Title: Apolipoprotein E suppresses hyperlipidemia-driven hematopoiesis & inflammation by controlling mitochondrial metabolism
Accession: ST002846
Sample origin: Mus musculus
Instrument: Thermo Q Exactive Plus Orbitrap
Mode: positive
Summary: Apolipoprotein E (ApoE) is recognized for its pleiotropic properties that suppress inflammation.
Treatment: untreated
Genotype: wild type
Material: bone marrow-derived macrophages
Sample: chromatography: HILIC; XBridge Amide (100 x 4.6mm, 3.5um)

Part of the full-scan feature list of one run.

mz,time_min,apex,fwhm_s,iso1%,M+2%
249.096,11.81,3.9e5,12,-,-
122.964,11.81,2.9e5,74,-,-
194.987,11.81,2.4e5,10,-,-
216.969,11.81,1.6e5,10,-,-
412.113,11.81,1.1e5,7,-,-
484.960,11.81,1.1e5,18,-,-
460.154,11.81,1.0e5,10,-,-
298.960,11.81,8.3e4,20,-,-
311.053,11.81,6.8e4,30,-,-
347.156,11.81,6.6e4,7,-,-
284.080,11.81,4.9e4,12,-,-
238.952,11.83,5.7e5,18,-,-
320.954,11.83,3.3e5,18,-,-
464.129,11.83,2.4e5,10,-,-
298.972,11.83,2.0e5,20,-,-
402.957,11.83,1.7e5,17,-,-
238.092,11.83,1.6e5,30,-,-
197.975,11.83,1.4e5,17,-,-
435.096,11.83,1.4e5,13,-,-
266.160,11.83,1.2e5,35,-,-
196.941,11.83,9.9e4,20,-,-
278.944,11.83,7.3e4,15,-,-
296.909,11.83,6.7e4,15,-,-
517.099,11.83,6.7e4,10,-,-
64.978,11.83,5.2e4,15,-,-
129.066,11.83,5.2e4,12,-,-
566.962,11.83,5.1e4,13,-,-
241.129,11.83,5.0e4,18,-,-
156.948,11.86,1.5e6,20,-,-
134.966,11.86,1.3e6,20,-,-
353.093,11.86,6.6e5,13,11,-
442.147,11.86,5.3e5,10,18,-
175.993,11.86,4.5e5,20,-,-
473.120,11.86,1.9e5,12,-,-
204.087,11.86,1.8e5,13,-,-
347.085,11.86,1.2e5,12,-,-
582.060,11.86,9.1e4,7,-,-
254.926,11.86,9.0e4,17,-,-
320.969,11.86,8.1e4,10,-,-
486.111,11.86,7.8e4,7,-,-
